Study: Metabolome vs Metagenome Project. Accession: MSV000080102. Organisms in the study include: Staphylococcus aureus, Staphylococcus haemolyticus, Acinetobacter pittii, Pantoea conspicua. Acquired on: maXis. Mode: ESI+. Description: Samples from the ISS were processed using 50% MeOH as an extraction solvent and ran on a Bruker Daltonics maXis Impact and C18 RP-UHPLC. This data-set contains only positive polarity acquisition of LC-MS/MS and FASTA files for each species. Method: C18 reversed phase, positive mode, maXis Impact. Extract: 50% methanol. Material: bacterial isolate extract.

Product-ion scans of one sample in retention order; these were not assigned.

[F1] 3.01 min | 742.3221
m/z 742.3232 (I=1000)
m/z 284.0959 (I=627)
m/z 383.1543 (I=588)
m/z 496.2271 (I=454)
m/z 397.1697 (I=420)
m/z 169.1162 (I=250)
m/z 155.0656 (I=244)
m/z 643.2651 (I=219)
m/z 197.1082 (I=209)
m/z 468.2361 (I=208)
m/z 369.1757 (I=193)
m/z 595.2858 (I=166)
m/z 647.2674 (I=163)
m/z 247.1031 (I=149)
m/z 497.2277 (I=148)
m/z 254.1263 (I=133)
m/z 120.0673 (I=128)
m/z 398.1716 (I=124)

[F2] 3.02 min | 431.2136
m/z 201.1073 (I=1000)
m/z 86.0894 (I=365)
m/z 229.1003 (I=247)
m/z 203.1217 (I=178)
m/z 202.1111 (I=114)
m/z 155.1056 (I=103)
m/z 129.0926 (I=91)
m/z 184.0815 (I=59)
m/z 183.0987 (I=58)
m/z 120.0699 (I=57)
m/z 199.1634 (I=54)
m/z 136.0639 (I=49)
m/z 84.0737 (I=37)
m/z 142.0755 (I=32)

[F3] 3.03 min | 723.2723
m/z 723.2737 (I=1000)
m/z 155.0676 (I=757)
m/z 379.2021 (I=731)
m/z 197.1128 (I=651)
m/z 526.2432 (I=647)
m/z 625.3021 (I=625)
m/z 554.2305 (I=461)
m/z 129.0903 (I=443)
m/z 171.0620 (I=443)
m/z 169.1192 (I=431)
m/z 183.1346 (I=427)
m/z 316.1256 (I=381)
m/z 242.0949 (I=360)
m/z 280.1418 (I=344)
m/z 127.0765 (I=336)
m/z 478.2643 (I=307)
m/z 189.0704 (I=305)
m/z 120.0723 (I=279)

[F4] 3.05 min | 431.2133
m/z 201.1070 (I=1000)
m/z 86.0888 (I=468)
m/z 229.0987 (I=288)
m/z 203.1214 (I=201)
m/z 202.1095 (I=175)
m/z 155.1041 (I=112)
m/z 129.0915 (I=96)
m/z 120.0702 (I=85)
m/z 155.0679 (I=82)
m/z 284.1009 (I=69)
m/z 141.0906 (I=67)
m/z 136.0638 (I=63)
m/z 183.0967 (I=58)
m/z 184.0822 (I=57)
m/z 199.1658 (I=46)
m/z 204.1270 (I=45)
m/z 227.0614 (I=43)
m/z 199.0931 (I=41)

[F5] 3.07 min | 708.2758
m/z 155.0681 (I=1000)
m/z 171.0624 (I=669)
m/z 212.0870 (I=658)
m/z 129.0906 (I=655)
m/z 127.0754 (I=642)
m/z 189.0711 (I=442)
m/z 115.0742 (I=389)
m/z 685.2714 (I=367)
m/z 169.1204 (I=345)
m/z 86.0518 (I=341)
m/z 226.1000 (I=336)
m/z 183.1329 (I=334)
m/z 213.0717 (I=328)
m/z 185.0762 (I=324)
m/z 120.0716 (I=322)
m/z 143.0699 (I=318)
m/z 187.0544 (I=315)
m/z 628.2510 (I=282)

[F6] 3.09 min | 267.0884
m/z 144.0690 (I=1000)
m/z 120.0689 (I=178)
m/z 145.0745 (I=142)
m/z 117.0611 (I=108)
m/z 143.0596 (I=90)
m/z 93.0608 (I=83)
m/z 130.0547 (I=75)
m/z 129.0598 (I=73)
m/z 103.0434 (I=70)
m/z 110.0637 (I=67)
m/z 118.0606 (I=60)
m/z 136.0498 (I=60)
m/z 220.0779 (I=51)
m/z 84.0432 (I=49)
m/z 143.8484 (I=49)
m/z 174.1117 (I=49)
m/z 265.1282 (I=49)
m/z 128.0388 (I=46)

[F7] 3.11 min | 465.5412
m/z 129.0914 (I=1000)
m/z 110.0612 (I=746)
m/z 276.1331 (I=401)
m/z 323.1180 (I=394)
m/z 86.0896 (I=335)
m/z 452.1483 (I=276)
m/z 305.1114 (I=268)
m/z 243.1136 (I=227)
m/z 84.0733 (I=185)
m/z 267.0866 (I=180)
m/z 201.0708 (I=179)
m/z 249.0749 (I=167)
m/z 120.0715 (I=162)
m/z 252.0863 (I=155)
m/z 314.1435 (I=155)
m/z 259.1059 (I=155)
m/z 306.0951 (I=154)
m/z 435.1269 (I=136)

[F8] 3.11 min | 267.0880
m/z 144.0681 (I=1000)
m/z 145.0721 (I=420)
m/z 120.0727 (I=316)
m/z 143.0598 (I=215)
m/z 183.1333 (I=205)
m/z 265.1006 (I=200)
m/z 86.0895 (I=181)
m/z 156.0640 (I=173)
m/z 167.9814 (I=173)
m/z 170.0359 (I=156)
m/z 246.0755 (I=156)
m/z 50.0042 (I=153)
m/z 121.0498 (I=153)
m/z 117.0495 (I=147)
m/z 129.0506 (I=145)
m/z 151.0605 (I=145)
m/z 155.1061 (I=141)
m/z 184.1001 (I=141)

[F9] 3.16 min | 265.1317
m/z 120.0697 (I=1000)
m/z 181.0602 (I=972)
m/z 154.0534 (I=164)
m/z 182.0644 (I=107)
m/z 263.0766 (I=85)
m/z 130.0501 (I=67)
m/z 86.0541 (I=63)
m/z 160.0343 (I=62)
m/z 166.0718 (I=59)
m/z 122.0557 (I=56)
m/z 206.0721 (I=55)
m/z 220.0750 (I=54)
m/z 93.0718 (I=54)
m/z 141.0363 (I=50)
m/z 118.0535 (I=50)
m/z 179.9825 (I=50)
m/z 197.0043 (I=49)
m/z 178.0516 (I=48)

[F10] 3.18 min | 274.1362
m/z 115.0690 (I=1000)
m/z 143.0620 (I=312)
m/z 86.0835 (I=156)
m/z 91.0401 (I=134)
m/z 127.0692 (I=119)
m/z 98.0452 (I=109)
m/z 211.1118 (I=99)
m/z 239.9757 (I=91)
m/z 132.0826 (I=89)
m/z 116.0697 (I=85)
m/z 120.0666 (I=71)
m/z 87.0848 (I=58)
m/z 107.0296 (I=54)
m/z 144.0595 (I=52)
m/z 226.0123 (I=52)
m/z 80.0396 (I=50)
m/z 126.0411 (I=48)
m/z 185.0809 (I=46)

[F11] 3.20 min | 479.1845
m/z 217.0866 (I=1000)
m/z 209.0617 (I=880)
m/z 181.0705 (I=860)
m/z 226.0856 (I=832)
m/z 314.1249 (I=610)
m/z 115.0699 (I=402)
m/z 198.0951 (I=265)
m/z 183.1229 (I=265)
m/z 436.1911 (I=245)
m/z 296.1164 (I=232)
m/z 323.1232 (I=223)
m/z 406.1483 (I=213)
m/z 434.1414 (I=182)
m/z 129.0827 (I=168)
m/z 182.0742 (I=162)
m/z 315.1262 (I=155)
m/z 210.0649 (I=135)
m/z 120.0625 (I=115)

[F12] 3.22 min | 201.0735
m/z 132.0619 (I=1000)
m/z 159.0690 (I=577)
m/z 130.0468 (I=460)
m/z 142.0453 (I=357)
m/z 117.0397 (I=281)
m/z 115.0366 (I=269)
m/z 133.0643 (I=207)
m/z 118.0454 (I=198)
m/z 158.0637 (I=115)
m/z 131.0538 (I=93)
m/z 169.0326 (I=82)
m/z 160.0558 (I=78)
m/z 91.0420 (I=70)
m/z 103.0369 (I=64)
m/z 143.0492 (I=57)
m/z 160.0254 (I=57)
m/z 144.0559 (I=55)
m/z 157.0542 (I=49)

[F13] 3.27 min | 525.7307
m/z 86.0948 (I=1000)
m/z 157.0566 (I=903)
m/z 203.0638 (I=846)
m/z 175.0691 (I=737)
m/z 212.0997 (I=653)
m/z 120.0789 (I=604)
m/z 225.0439 (I=595)
m/z 183.1460 (I=571)
m/z 129.0992 (I=394)
m/z 115.0479 (I=391)
m/z 524.2248 (I=386)
m/z 416.1384 (I=375)
m/z 201.1190 (I=361)
m/z 395.1826 (I=360)
m/z 148.0571 (I=357)
m/z 130.0478 (I=350)
m/z 519.2456 (I=341)
m/z 115.0822 (I=337)

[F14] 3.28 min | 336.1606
m/z 136.0594 (I=1000)
m/z 148.0587 (I=497)
m/z 204.1221 (I=317)
m/z 84.0791 (I=102)
m/z 120.0781 (I=100)
m/z 205.1201 (I=97)
m/z 161.1062 (I=78)
m/z 132.0788 (I=72)
m/z 110.0681 (I=71)
m/z 130.0630 (I=67)
m/z 129.0979 (I=66)
m/z 137.0610 (I=65)
m/z 146.0561 (I=61)
m/z 143.1149 (I=59)
m/z 142.0817 (I=58)
m/z 142.0609 (I=52)
m/z 121.0845 (I=48)
m/z 149.0639 (I=42)

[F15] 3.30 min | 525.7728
m/z 129.1102 (I=1000)
m/z 86.1016 (I=848)
m/z 127.0943 (I=732)
m/z 120.0888 (I=722)
m/z 183.1603 (I=601)
m/z 203.0796 (I=561)
m/z 201.1378 (I=551)
m/z 171.0855 (I=530)
m/z 212.1539 (I=498)
m/z 143.1250 (I=489)
m/z 155.0910 (I=480)
m/z 212.1160 (I=465)
m/z 136.0837 (I=452)
m/z 167.0911 (I=419)
m/z 143.0919 (I=416)
m/z 524.2663 (I=406)
m/z 233.1758 (I=383)
m/z 110.0798 (I=379)

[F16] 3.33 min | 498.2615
m/z 467.2563 (I=1000)
m/z 447.7334 (I=960)
m/z 129.1104 (I=633)
m/z 399.2037 (I=614)
m/z 120.0907 (I=580)
m/z 110.0800 (I=579)
m/z 181.1095 (I=469)
m/z 448.2355 (I=411)
m/z 183.1626 (I=404)
m/z 467.7605 (I=398)
m/z 498.2592 (I=374)
m/z 86.1010 (I=358)
m/z 256.1801 (I=358)
m/z 136.0815 (I=350)
m/z 171.1619 (I=314)
m/z 171.0881 (I=313)
m/z 199.1559 (I=309)
m/z 468.2615 (I=291)

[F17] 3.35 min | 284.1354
m/z 130.0635 (I=1000)
m/z 131.0671 (I=124)
m/z 170.0588 (I=109)
m/z 159.0885 (I=63)
m/z 132.0790 (I=35)

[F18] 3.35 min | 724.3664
m/z 724.3688 (I=1000)
m/z 129.1002 (I=207)
m/z 217.1303 (I=175)
m/z 171.0737 (I=157)
m/z 348.1623 (I=152)
m/z 120.0793 (I=133)
m/z 172.0757 (I=116)
m/z 189.0869 (I=110)
m/z 155.0791 (I=103)
m/z 365.1877 (I=94)
m/z 115.0833 (I=91)
m/z 143.0810 (I=87)
m/z 186.1220 (I=87)
m/z 86.0580 (I=85)
m/z 86.0974 (I=83)
m/z 143.1155 (I=79)
m/z 112.0853 (I=77)
m/z 245.1273 (I=77)

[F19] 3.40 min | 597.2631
m/z 120.0718 (I=1000)
m/z 129.0930 (I=310)
m/z 240.1173 (I=217)
m/z 207.0988 (I=197)
m/z 245.0589 (I=195)
m/z 332.0894 (I=125)
m/z 203.0526 (I=124)
m/z 235.0920 (I=101)
m/z 258.1266 (I=101)
m/z 229.1026 (I=101)
m/z 344.1218 (I=99)
m/z 162.0795 (I=97)
m/z 350.1102 (I=88)
m/z 121.0747 (I=86)
m/z 201.1084 (I=81)
m/z 86.0910 (I=75)
m/z 84.0750 (I=73)
m/z 171.0665 (I=69)

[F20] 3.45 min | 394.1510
m/z 120.0666 (I=1000)
m/z 235.0794 (I=372)
m/z 189.0809 (I=101)
m/z 218.0563 (I=85)
m/z 121.0699 (I=69)
m/z 236.0819 (I=62)
m/z 130.0494 (I=58)
m/z 201.1003 (I=41)
m/z 166.0675 (I=34)
m/z 103.0414 (I=32)
m/z 176.0507 (I=30)

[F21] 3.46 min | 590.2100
m/z 590.2092 (I=1000)
m/z 477.1388 (I=560)
m/z 350.1651 (I=382)
m/z 237.0935 (I=331)
m/z 129.0876 (I=244)
m/z 189.0638 (I=163)
m/z 155.0655 (I=162)
m/z 120.0666 (I=151)
m/z 378.0820 (I=142)
m/z 136.0574 (I=137)
m/z 351.1628 (I=136)
m/z 171.0581 (I=116)
m/z 127.0723 (I=114)
m/z 141.0851 (I=114)
m/z 185.1435 (I=113)
m/z 86.0477 (I=111)
m/z 169.0767 (I=98)
m/z 244.1030 (I=98)

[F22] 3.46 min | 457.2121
m/z 201.1000 (I=1000)
m/z 116.0569 (I=310)
m/z 86.0867 (I=259)
m/z 229.0912 (I=219)
m/z 120.0668 (I=156)
m/z 129.0859 (I=156)
m/z 229.1275 (I=154)
m/z 202.1029 (I=121)
m/z 110.0578 (I=120)
m/z 230.0942 (I=84)
m/z 136.0600 (I=81)
m/z 84.0334 (I=66)
m/z 155.0993 (I=64)
m/z 184.0713 (I=60)
m/z 84.0731 (I=58)
m/z 155.0648 (I=57)
m/z 337.1459 (I=56)
m/z 157.0872 (I=52)

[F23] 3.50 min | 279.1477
m/z 120.0706 (I=1000)
m/z 86.0884 (I=705)
m/z 91.0467 (I=396)
m/z 231.0939 (I=360)
m/z 149.0098 (I=200)
m/z 145.0399 (I=186)
m/z 219.0383 (I=180)
m/z 103.0458 (I=179)
m/z 203.0988 (I=160)
m/z 131.0423 (I=145)
m/z 158.0850 (I=144)
m/z 121.0748 (I=138)
m/z 149.0564 (I=131)
m/z 232.0995 (I=125)
m/z 175.0708 (I=118)
m/z 130.0571 (I=114)
m/z 107.0428 (I=107)
m/z 122.0564 (I=104)

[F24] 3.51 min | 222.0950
m/z 120.0720 (I=1000)
m/z 103.0453 (I=240)
m/z 91.0468 (I=229)
m/z 107.0356 (I=138)
m/z 121.0735 (I=119)
m/z 77.0429 (I=97)
m/z 87.9031 (I=95)
m/z 144.0275 (I=92)
m/z 104.0509 (I=91)
m/z 130.9958 (I=87)
m/z 117.0345 (I=85)
m/z 162.1008 (I=85)
m/z 93.0646 (I=84)
m/z 133.0469 (I=79)
m/z 205.9964 (I=78)
m/z 126.0494 (I=76)
m/z 138.0246 (I=76)
m/z 97.0024 (I=73)

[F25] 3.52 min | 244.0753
m/z 198.0503 (I=1000)
m/z 172.0726 (I=831)
m/z 216.0607 (I=403)
m/z 173.0743 (I=236)
m/z 145.0655 (I=219)
m/z 170.0575 (I=203)
m/z 130.0538 (I=189)
m/z 199.0548 (I=153)
m/z 103.0479 (I=146)
m/z 217.0629 (I=143)
m/z 200.0637 (I=122)
m/z 225.1198 (I=113)
m/z 117.0457 (I=107)
m/z 198.0881 (I=95)
m/z 171.0589 (I=94)
m/z 118.0578 (I=91)
m/z 244.0723 (I=88)
m/z 116.0368 (I=84)

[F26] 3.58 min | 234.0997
m/z 133.0215 (I=1000)
m/z 104.0464 (I=982)
m/z 150.0473 (I=339)
m/z 102.0484 (I=300)
m/z 206.0763 (I=297)
m/z 186.0989 (I=273)
m/z 106.0406 (I=263)
m/z 162.0824 (I=219)
m/z 140.0963 (I=211)
m/z 188.0590 (I=187)
m/z 134.0237 (I=179)
m/z 86.9839 (I=167)
m/z 135.0230 (I=149)
m/z 130.0774 (I=140)
m/z 57.0102 (I=139)
m/z 91.0506 (I=128)
m/z 207.0810 (I=128)
m/z 146.0400 (I=126)

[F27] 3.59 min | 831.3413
m/z 261.1283 (I=1000)
m/z 148.0498 (I=952)
m/z 129.0926 (I=932)
m/z 86.0908 (I=899)
m/z 199.1665 (I=658)
m/z 171.0676 (I=546)
m/z 211.0785 (I=484)
m/z 169.1212 (I=463)
m/z 226.1021 (I=433)
m/z 227.1592 (I=431)
m/z 243.1203 (I=430)
m/z 262.1322 (I=419)
m/z 120.0720 (I=415)
m/z 701.2770 (I=401)
m/z 455.2636 (I=382)
m/z 228.1165 (I=362)
m/z 701.7855 (I=353)
m/z 800.3753 (I=333)

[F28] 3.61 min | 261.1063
m/z 159.0809 (I=1000)
m/z 146.0509 (I=875)
m/z 188.0580 (I=728)
m/z 132.0720 (I=490)
m/z 170.0486 (I=311)
m/z 118.0571 (I=294)
m/z 130.0561 (I=290)
m/z 144.0707 (I=288)
m/z 142.0559 (I=180)
m/z 143.0622 (I=133)
m/z 115.0462 (I=101)
m/z 160.0828 (I=91)
m/z 147.0527 (I=87)
m/z 189.0611 (I=77)
m/z 133.0753 (I=44)
m/z 131.0596 (I=43)
m/z 171.0527 (I=43)
m/z 117.0499 (I=37)

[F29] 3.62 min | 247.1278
m/z 120.0724 (I=1000)
m/z 174.1153 (I=692)
m/z 113.0261 (I=192)
m/z 175.1190 (I=128)
m/z 103.0472 (I=119)
m/z 117.0652 (I=98)
m/z 91.0479 (I=94)
m/z 118.0556 (I=75)
m/z 130.0560 (I=73)
m/z 156.0777 (I=71)
m/z 105.0624 (I=68)
m/z 119.0623 (I=65)
m/z 85.0337 (I=64)
m/z 170.0515 (I=57)
m/z 132.0717 (I=55)
m/z 219.1311 (I=55)
m/z 145.0905 (I=49)
m/z 157.0912 (I=48)

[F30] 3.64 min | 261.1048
m/z 146.0493 (I=1000)
m/z 159.0802 (I=901)
m/z 188.0572 (I=835)
m/z 132.0712 (I=538)
m/z 118.0565 (I=387)
m/z 130.0556 (I=365)
m/z 144.0708 (I=348)
m/z 170.0491 (I=298)
m/z 142.0547 (I=194)
m/z 143.0611 (I=174)
m/z 160.0842 (I=107)
m/z 117.0507 (I=104)
m/z 189.0614 (I=96)
m/z 133.0755 (I=90)
m/z 115.0450 (I=90)
m/z 147.0527 (I=88)
m/z 119.0606 (I=54)
m/z 160.0641 (I=42)
